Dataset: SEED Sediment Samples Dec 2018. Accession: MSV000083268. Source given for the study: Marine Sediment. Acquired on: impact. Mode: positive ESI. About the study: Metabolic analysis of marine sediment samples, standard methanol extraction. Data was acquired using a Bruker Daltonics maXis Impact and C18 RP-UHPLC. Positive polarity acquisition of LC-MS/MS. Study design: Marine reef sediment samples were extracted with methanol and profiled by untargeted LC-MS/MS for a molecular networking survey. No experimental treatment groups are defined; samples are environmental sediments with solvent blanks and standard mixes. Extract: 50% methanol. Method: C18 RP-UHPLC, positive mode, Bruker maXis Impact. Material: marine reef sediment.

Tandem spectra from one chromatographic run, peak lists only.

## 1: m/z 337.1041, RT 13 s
218.983  1.00
182.962  0.80
200.973  0.76
219.985  0.40
201.974  0.27
183.963  0.24
184.960  0.23
220.981  0.22
190.989  0.20
202.972  0.17

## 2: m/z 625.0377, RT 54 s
622.029  1.00
623.031  0.18
540.006  0.11
477.989  0.04
558.015  0.04
475.993  0.03
393.971  0.03

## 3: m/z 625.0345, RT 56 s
622.029  1.00
623.031  0.18
540.006  0.11
477.990  0.04
558.015  0.04
393.971  0.02
475.993  0.02
455.987  0.02

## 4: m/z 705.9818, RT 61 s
644.012  1.00
705.979  0.26
602.033  0.13
645.010  0.12
646.014  0.05

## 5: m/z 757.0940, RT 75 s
644.009  1.00
136.073  0.21
645.011  0.14
140.068  0.05

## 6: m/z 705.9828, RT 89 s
644.012  1.00
705.983  0.44
602.025  0.22
645.011  0.11
603.016  0.07
685.992  0.05
582.009  0.05

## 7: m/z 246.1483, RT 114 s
160.081  1.00
246.147  0.96
237.144  0.83
148.007  0.58
197.061  0.51
100.111  0.50
209.164  0.50
202.104  0.47
183.045  0.43
133.065  0.37

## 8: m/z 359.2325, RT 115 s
246.148  1.00
237.143  0.25
301.144  0.23
265.124  0.22
283.135  0.15
249.156  0.14
209.163  0.08
266.128  0.07
311.126  0.07
248.146  0.07

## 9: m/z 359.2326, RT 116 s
246.148  1.00
237.142  0.19
301.144  0.19
283.132  0.17
265.123  0.15
249.158  0.13
266.123  0.06
211.107  0.06
209.164  0.06
202.104  0.06

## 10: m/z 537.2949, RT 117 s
311.127  1.00
329.138  0.61
301.143  0.18
283.135  0.17
491.289  0.16
265.122  0.16
312.128  0.13
330.142  0.11
492.288  0.06
249.157  0.05

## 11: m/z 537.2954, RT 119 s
311.128  1.00
329.137  0.49
491.290  0.14
312.133  0.13
301.143  0.13
283.132  0.12
265.124  0.09
249.157  0.09
330.142  0.09
492.299  0.04

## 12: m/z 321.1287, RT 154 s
319.137  1.00
261.130  0.39
233.071  0.12
189.042  0.12
321.131  0.12
251.081  0.09
262.132  0.07
145.017  0.06
163.026  0.05
207.055  0.05

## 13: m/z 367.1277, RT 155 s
321.121  1.00
233.070  0.94
277.094  0.71
251.080  0.53
189.043  0.51
207.053  0.45
163.027  0.25
145.018  0.23
322.128  0.12
299.058  0.12

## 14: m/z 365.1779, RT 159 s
347.168  1.00
365.178  0.55
348.171  0.19
188.917  0.03

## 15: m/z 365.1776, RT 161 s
347.168  1.00
365.178  0.47
348.172  0.17
233.070  0.03

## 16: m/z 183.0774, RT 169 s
145.017  1.00
100.991  0.74
163.028  0.61
139.051  0.35
119.002  0.30
126.043  0.27
161.064  0.22
117.038  0.20
181.038  0.18
143.001  0.13

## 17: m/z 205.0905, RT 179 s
145.017  1.00
163.028  0.76
100.991  0.71
189.043  0.66
139.051  0.41
161.064  0.35
119.001  0.28
181.038  0.18
126.044  0.18
183.077  0.13

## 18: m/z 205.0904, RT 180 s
145.017  1.00
163.027  0.65
100.991  0.56
189.043  0.55
139.052  0.36
161.064  0.32
117.038  0.21
119.001  0.21
181.040  0.20
126.043  0.17

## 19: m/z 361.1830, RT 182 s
361.182  1.00

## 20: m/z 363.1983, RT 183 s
363.198  1.00
361.183  0.71

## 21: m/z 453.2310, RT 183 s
453.230  1.00
435.220  0.72
436.225  0.16
409.173  0.04
451.227  0.04

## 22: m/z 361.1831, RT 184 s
361.183  1.00

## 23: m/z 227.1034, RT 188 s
145.017  1.00
163.028  0.76
189.043  0.74
161.064  0.50
100.991  0.46
207.054  0.45
139.051  0.45
183.077  0.31
181.038  0.17
119.001  0.17

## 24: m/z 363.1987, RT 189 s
363.199  1.00
362.241  0.24
363.244  0.03

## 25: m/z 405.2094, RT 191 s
405.210  1.00
89.059  0.11

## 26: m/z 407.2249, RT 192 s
407.225  1.00
405.209  0.49

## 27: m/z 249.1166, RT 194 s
233.070  1.00
189.043  0.99
145.017  0.92
163.028  0.70
207.054  0.70
161.064  0.58
227.104  0.45
100.991  0.41
249.117  0.37
183.078  0.34

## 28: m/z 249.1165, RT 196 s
189.043  1.00
145.017  0.84
233.069  0.81
207.054  0.67
163.028  0.65
161.064  0.54
227.104  0.47
100.991  0.43
249.117  0.40
183.077  0.33

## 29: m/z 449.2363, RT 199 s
449.236  1.00
133.084  0.02

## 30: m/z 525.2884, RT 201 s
525.289  1.00
271.130  0.01

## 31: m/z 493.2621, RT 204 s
493.262  1.00
491.323  0.03

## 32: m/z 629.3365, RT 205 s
629.336  1.00
611.325  0.25
612.329  0.09
627.316  0.06
585.275  0.04
569.312  0.03
570.320  0.03
611.260  0.02
586.274  0.02
541.254  0.02

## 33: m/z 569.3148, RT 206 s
569.316  1.00
293.143  0.03

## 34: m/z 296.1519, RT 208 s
189.041  1.00
251.084  0.61
158.925  0.55
207.055  0.50
163.071  0.49
250.936  0.45
233.071  0.44

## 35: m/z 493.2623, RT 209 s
493.262  1.00
491.317  0.12

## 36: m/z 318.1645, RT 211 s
315.657  1.00
233.069  0.95
189.043  0.74
145.017  0.60
207.054  0.52
251.080  0.49
277.095  0.47
163.028  0.41
316.160  0.34
234.073  0.31

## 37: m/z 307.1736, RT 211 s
89.060  1.00
133.085  0.59
177.112  0.41
144.071  0.26
131.064  0.21
173.066  0.17
261.118  0.15
217.092  0.15
221.136  0.13
122.058  0.10

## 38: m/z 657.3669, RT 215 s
657.368  1.00
337.169  0.01

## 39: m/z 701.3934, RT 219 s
701.394  1.00
701.748  0.01
701.840  0.01

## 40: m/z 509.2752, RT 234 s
509.274  1.00
506.265  0.09
506.766  0.07
450.243  0.05
507.274  0.04
133.084  0.03
437.233  0.03
450.742  0.02
233.069  0.02
458.229  0.02

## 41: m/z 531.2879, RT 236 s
531.288  1.00
528.279  0.08
528.781  0.06
529.283  0.02
437.238  0.02
393.209  0.02
89.060  0.02
481.261  0.01
133.085  0.01
525.291  0.01

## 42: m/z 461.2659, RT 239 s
89.060  1.00
133.085  0.93
177.111  0.43
144.075  0.15
166.092  0.11
437.239  0.09
124.079  0.09
435.218  0.08
90.062  0.07
217.102  0.07

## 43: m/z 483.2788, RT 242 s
481.260  1.00
133.086  0.15
89.061  0.07
177.114  0.05
221.141  0.04

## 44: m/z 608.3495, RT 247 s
133.085  1.00
89.060  0.59
481.261  0.44
525.285  0.42
393.211  0.40
177.112  0.37
437.234  0.34
569.314  0.26
581.324  0.22
305.156  0.21

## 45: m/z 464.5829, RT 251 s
462.911  1.00
233.071  0.37
89.060  0.34
133.087  0.31
437.237  0.26
277.097  0.21
251.082  0.21
177.113  0.20
189.042  0.19
393.209  0.17

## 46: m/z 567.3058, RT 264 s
567.305  1.00
565.300  0.25
89.059  0.15
133.084  0.14
565.635  0.14
177.110  0.09
525.279  0.06
481.257  0.05
537.281  0.04
144.075  0.03

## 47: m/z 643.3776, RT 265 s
133.085  1.00
89.059  0.69
177.111  0.28
145.085  0.18
87.043  0.13
596.658  0.10
124.080  0.10
101.059  0.10
596.994  0.08
134.088  0.08

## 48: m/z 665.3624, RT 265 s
665.362  1.00
663.356  0.21
663.691  0.18
89.059  0.09
133.085  0.09
569.311  0.05
177.111  0.05
481.259  0.04
657.362  0.04
525.284  0.04

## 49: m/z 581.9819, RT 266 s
581.981  1.00
133.085  0.57
89.058  0.44
569.309  0.20
177.110  0.20
579.976  0.16
580.310  0.16
144.075  0.11
525.289  0.11
481.258  0.10

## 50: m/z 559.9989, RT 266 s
215.126  1.00
133.084  0.33
89.060  0.23
259.152  0.21
303.180  0.14
177.112  0.12
216.129  0.09
523.311  0.06
467.148  0.05
125.091  0.05

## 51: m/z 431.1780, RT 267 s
431.178  1.00
124.937  0.14
287.063  0.12
185.115  0.04
288.066  0.01
142.947  0.01

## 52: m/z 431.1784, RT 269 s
431.178  1.00
124.937  0.16
287.063  0.13
185.114  0.04
288.065  0.02
186.118  0.01
142.949  0.01

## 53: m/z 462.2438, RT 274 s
459.258  1.00
460.258  0.36
148.041  0.12
201.114  0.10
462.242  0.09
137.133  0.08
448.229  0.06
199.134  0.06
460.310  0.06
185.115  0.05

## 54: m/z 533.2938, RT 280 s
533.293  1.00
531.281  0.08

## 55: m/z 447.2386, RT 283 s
447.237  1.00
215.127  0.12
197.117  0.07
216.129  0.04
233.067  0.03
125.095  0.03
207.057  0.03
445.237  0.03
286.156  0.03

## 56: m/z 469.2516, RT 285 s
469.251  1.00
215.127  0.11
197.116  0.03
216.133  0.02
383.212  0.02
125.094  0.02
89.061  0.02
259.116  0.02
233.075  0.02
207.055  0.02

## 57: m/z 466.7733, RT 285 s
215.126  1.00
89.060  0.54
197.118  0.38
185.117  0.33
216.130  0.32
464.278  0.27
133.088  0.26
99.045  0.25
317.177  0.23
97.103  0.23

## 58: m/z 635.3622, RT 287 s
635.362  1.00
633.402  0.05
199.132  0.05
632.361  0.05
215.126  0.02
602.375  0.01
200.134  0.01
284.168  0.01
125.094  0.01
301.188  0.01

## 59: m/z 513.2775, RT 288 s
513.277  1.00
215.128  0.14
133.085  0.04
405.229  0.03
125.097  0.03
511.254  0.02
177.115  0.02
239.137  0.02
437.248  0.01
197.114  0.01

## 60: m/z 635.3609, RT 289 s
635.362  1.00
199.133  0.18
633.400  0.10
215.129  0.05
200.137  0.02
185.115  0.02
632.360  0.02
121.075  0.01
633.329  0.01
284.171  0.01

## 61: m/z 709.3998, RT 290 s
709.398  1.00
489.199  0.85
467.219  0.47
490.203  0.32
449.209  0.19
705.890  0.16
137.131  0.13
149.023  0.11
507.215  0.11
302.176  0.09

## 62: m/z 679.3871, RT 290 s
679.387  1.00
199.131  0.11
215.127  0.09
133.084  0.03
89.061  0.03
677.380  0.02
676.375  0.02
121.075  0.01
216.132  0.01
259.152  0.01

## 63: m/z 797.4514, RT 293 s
797.451  1.00
795.436  0.02
794.496  0.01
229.143  0.01
794.955  0.01
230.148  0.01

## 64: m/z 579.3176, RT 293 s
579.317  1.00
215.127  0.44
121.074  0.24
89.061  0.11
199.132  0.08
133.081  0.06
80.054  0.06
260.158  0.05
102.067  0.05
197.117  0.04

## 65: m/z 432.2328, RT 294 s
432.233  1.00
97.101  0.18
229.141  0.15
125.095  0.12
277.098  0.10
189.042  0.09
227.126  0.08
174.068  0.08
121.102  0.08

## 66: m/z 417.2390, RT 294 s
417.244  1.00
261.132  0.97
351.207  0.18
199.134  0.16
229.143  0.14
262.135  0.13
263.131  0.09
174.073  0.08
89.058  0.06

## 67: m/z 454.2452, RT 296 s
454.243  1.00
229.142  0.57
183.136  0.16
403.189  0.14
385.179  0.13
133.085  0.13
199.134  0.11
141.090  0.10

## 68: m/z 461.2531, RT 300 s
461.253  1.00
199.132  0.55
200.137  0.12
109.100  0.06
458.248  0.06
133.086  0.05
161.068  0.04
149.027  0.04
229.144  0.04

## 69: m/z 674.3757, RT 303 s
674.377  1.00
199.132  0.24
133.085  0.12
200.136  0.05
671.865  0.05
671.369  0.05
109.103  0.04
89.059  0.04
197.117  0.04
625.349  0.04

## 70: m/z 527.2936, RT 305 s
527.294  1.00
199.132  0.37
525.287  0.11
302.172  0.04
200.138  0.04
277.100  0.03
524.775  0.03

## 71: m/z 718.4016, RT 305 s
718.403  1.00
199.135  0.33
715.391  0.07
89.058  0.04
716.386  0.03
133.085  0.03
702.436  0.03
299.124  0.03
128.953  0.03
155.105  0.03

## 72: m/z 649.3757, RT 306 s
649.377  1.00
213.147  0.12
647.408  0.03
199.131  0.02
89.062  0.02
647.370  0.02
133.087  0.02
259.155  0.02
215.129  0.02
615.849  0.01

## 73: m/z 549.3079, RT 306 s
549.306  1.00
199.133  0.45
177.116  0.06
200.136  0.04
526.282  0.04
455.231  0.04
128.081  0.04
225.147  0.04

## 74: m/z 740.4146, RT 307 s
737.430  1.00
738.436  0.42
740.417  0.15
213.147  0.11
199.135  0.07
133.087  0.02

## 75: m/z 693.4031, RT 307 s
693.403  1.00
213.148  0.11
691.389  0.02
673.374  0.01
177.112  0.01
569.314  0.01
121.078  0.01
199.131  0.01
215.129  0.01
688.716  0.01

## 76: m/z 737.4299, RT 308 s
737.429  1.00
213.147  0.05
735.422  0.02
734.429  0.02
199.133  0.02
133.085  0.01
177.117  0.01
140.071  0.01

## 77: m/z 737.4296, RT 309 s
737.429  1.00
213.148  0.13
413.178  0.03
431.188  0.03
735.411  0.03
214.150  0.03
351.206  0.02
695.375  0.02
133.084  0.02
89.060  0.01

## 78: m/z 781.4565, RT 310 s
781.457  1.00
213.148  0.05
779.447  0.03
351.214  0.01
214.155  0.01
778.443  0.01
239.162  0.01
89.059  0.01
197.153  0.01
352.207  0.01

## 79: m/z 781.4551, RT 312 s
781.459  1.00
213.148  0.13
467.192  0.09
779.450  0.04
468.201  0.03
199.129  0.03
445.209  0.02
89.060  0.02
446.211  0.02

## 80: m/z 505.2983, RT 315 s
505.296  1.00
467.192  0.24
503.318  0.16
503.278  0.08
445.208  0.08
461.181  0.06
299.054  0.05
468.198  0.05
479.184  0.04
195.107  0.04

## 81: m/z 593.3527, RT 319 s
591.337  1.00
551.163  0.05
135.089  0.04
89.060  0.04
133.082  0.04
589.979  0.04

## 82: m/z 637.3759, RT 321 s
635.383  1.00
637.368  0.49
409.163  0.09
525.191  0.08
135.092  0.05
467.191  0.05
600.342  0.05
635.833  0.05
445.208  0.04
602.020  0.04

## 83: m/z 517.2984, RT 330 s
517.299  1.00
515.279  0.26
137.094  0.05
372.184  0.05
515.792  0.05

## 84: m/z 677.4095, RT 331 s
677.409  1.00
244.154  0.03
205.100  0.02
675.395  0.02
675.356  0.02
674.406  0.02
89.060  0.02

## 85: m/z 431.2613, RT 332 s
431.262  1.00
429.217  0.17

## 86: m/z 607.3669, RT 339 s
607.365  1.00
401.219  0.20
605.345  0.09
133.088  0.07
604.337  0.05
605.814  0.05
440.167  0.05
605.859  0.04
323.253  0.04
121.076  0.04

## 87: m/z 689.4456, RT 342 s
689.444  1.00
323.258  0.14
687.426  0.07
686.407  0.05
324.261  0.02
657.385  0.02
133.085  0.02
687.907  0.01
509.245  0.01
89.061  0.01

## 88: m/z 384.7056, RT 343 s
149.023  1.00
284.165  0.33
137.132  0.18
166.048  0.18
148.039  0.11
285.167  0.09
234.114  0.08
150.028  0.07
301.190  0.06
133.027  0.05

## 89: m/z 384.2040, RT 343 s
149.024  1.00
166.050  0.34
284.163  0.29
148.038  0.20
137.133  0.18
175.015  0.13
95.086  0.11
150.028  0.08
121.028  0.08
331.133  0.07

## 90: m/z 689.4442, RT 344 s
689.445  1.00
323.260  0.12
687.425  0.10
686.409  0.04
324.264  0.03
619.392  0.02
89.061  0.02
687.086  0.01
133.088  0.01
149.026  0.01

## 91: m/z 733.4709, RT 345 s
733.471  1.00
323.258  0.17
731.455  0.16
730.438  0.08
324.265  0.04
133.086  0.03
113.097  0.02
730.927  0.02
690.560  0.02

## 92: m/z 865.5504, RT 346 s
865.549  1.00
323.256  0.05
863.531  0.05
862.521  0.03
861.524  0.02
324.262  0.02
833.354  0.01
827.329  0.01
834.354  0.01
845.339  0.01

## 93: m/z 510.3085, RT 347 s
510.307  1.00
323.256  0.18
508.290  0.10
107.086  0.07
471.191  0.05
508.790  0.04
324.265  0.04
279.237  0.04
93.069  0.04
89.059  0.03

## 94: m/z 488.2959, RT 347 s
488.295  1.00
323.259  0.18
265.083  0.15
324.265  0.07
486.282  0.07
279.231  0.06
481.258  0.04
119.085  0.04
485.318  0.04
121.066  0.04

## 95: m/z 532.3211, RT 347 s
532.319  1.00
530.307  0.11
323.254  0.08
530.808  0.07
529.815  0.02
324.257  0.02
279.228  0.02
440.178  0.02
493.173  0.02
89.059  0.02

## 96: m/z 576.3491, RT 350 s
576.347  1.00
323.259  0.17
574.332  0.12
574.833  0.05
324.261  0.04
95.088  0.04
135.116  0.03
133.094  0.03
177.111  0.03
459.221  0.02

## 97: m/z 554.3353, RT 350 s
554.337  1.00
552.319  0.25
323.263  0.17
552.826  0.14
279.228  0.07
183.137  0.06
199.132  0.06
89.059  0.05

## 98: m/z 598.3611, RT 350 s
598.361  1.00
323.261  0.12
596.841  0.07
596.346  0.07
324.261  0.05
595.339  0.04
262.920  0.03
584.342  0.03
430.212  0.03
183.140  0.03

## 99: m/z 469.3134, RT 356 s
469.314  1.00
259.115  0.38
215.088  0.08
171.063  0.07
173.077  0.04
260.118  0.04
467.297  0.03
261.130  0.02
217.105  0.02
321.245  0.02

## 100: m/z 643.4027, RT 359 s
643.401  1.00
641.377  0.26
185.153  0.24
640.373  0.13
621.356  0.11
622.033  0.11
621.685  0.10
295.230  0.09
641.871  0.09
339.252  0.08

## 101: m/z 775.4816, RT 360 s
775.480  1.00
773.466  0.05
323.258  0.04
185.155  0.03
772.447  0.02
89.060  0.02
744.441  0.01
773.905  0.01
773.967  0.01
225.147  0.01

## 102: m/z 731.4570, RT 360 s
731.454  1.00
729.429  0.13
185.156  0.06
729.939  0.05
728.418  0.04
459.221  0.04
177.112  0.04
322.247  0.03
323.265  0.03

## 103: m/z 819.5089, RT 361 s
819.506  1.00
817.457  0.04
321.241  0.02
323.256  0.02
816.471  0.02
767.369  0.01
815.472  0.01
780.372  0.01
815.509  0.01
263.119  0.01

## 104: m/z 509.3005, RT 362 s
509.299  1.00
295.229  0.22
277.217  0.21
397.216  0.21
339.257  0.16
507.290  0.13
287.066  0.11
119.083  0.10
278.211  0.06

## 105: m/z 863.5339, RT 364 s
863.532  1.00
323.257  0.08
767.377  0.03
860.501  0.02
861.514  0.02
768.376  0.01
321.238  0.01
860.610  0.01
177.111  0.01
340.252  0.01

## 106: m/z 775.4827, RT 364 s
775.482  1.00
773.465  0.41
772.442  0.15
323.254  0.11
773.935  0.11
177.109  0.08
133.086  0.07
228.176  0.06
324.272  0.06
772.938  0.06

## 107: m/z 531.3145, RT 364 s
531.313  1.00
323.259  0.09
295.225  0.07
339.253  0.06
277.216  0.06
529.308  0.04
133.087  0.04
107.083  0.02
296.229  0.02
89.059  0.02

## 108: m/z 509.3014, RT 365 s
509.299  1.00
323.259  0.11
507.786  0.11
295.227  0.09
507.284  0.09
339.252  0.06
498.293  0.06
287.067  0.05
277.213  0.05
227.106  0.05

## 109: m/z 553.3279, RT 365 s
553.327  1.00
551.314  0.09
323.261  0.08
277.214  0.08
295.230  0.06
339.250  0.05
165.126  0.05
121.101  0.04
133.084  0.04
321.233  0.03

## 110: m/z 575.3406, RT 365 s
575.341  1.00
323.259  0.06
339.255  0.05
133.084  0.04
113.095  0.03
573.829  0.03
573.340  0.03
174.077  0.03

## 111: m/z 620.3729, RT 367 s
540.006  1.00
558.018  0.35
477.990  0.31
393.972  0.23
455.989  0.18
475.997  0.16
415.971  0.14
413.977  0.13
541.007  0.11
620.374  0.10

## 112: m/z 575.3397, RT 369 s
575.340  1.00
518.281  0.25
323.257  0.23
439.235  0.22

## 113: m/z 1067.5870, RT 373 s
1067.585  1.00
602.358  0.19
302.177  0.11
603.363  0.09
466.237  0.09
748.413  0.08
766.425  0.06
448.225  0.06
137.133  0.05
903.540  0.04

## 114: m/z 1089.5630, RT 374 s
1089.572  1.00
226.955  0.05

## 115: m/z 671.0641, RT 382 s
671.062  1.00
307.264  0.09
669.056  0.07
627.047  0.06
133.088  0.05
669.391  0.05
89.059  0.04
668.722  0.04
569.310  0.04
308.262  0.04

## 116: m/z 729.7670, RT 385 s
729.763  1.00
685.739  0.11
307.263  0.11
685.404  0.07
727.421  0.06
89.060  0.05
133.084  0.05
728.100  0.04
727.765  0.04
715.089  0.03

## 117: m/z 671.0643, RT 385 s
671.060  1.00
307.264  0.23
652.125  0.10
89.061  0.07
133.084  0.07
308.267  0.06
652.369  0.06
668.729  0.06
652.626  0.06
177.113  0.05

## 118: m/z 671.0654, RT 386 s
671.064  1.00
307.263  0.24
89.059  0.11
652.131  0.10
133.085  0.09
652.375  0.07
668.036  0.07
669.411  0.06
669.375  0.06
651.869  0.06
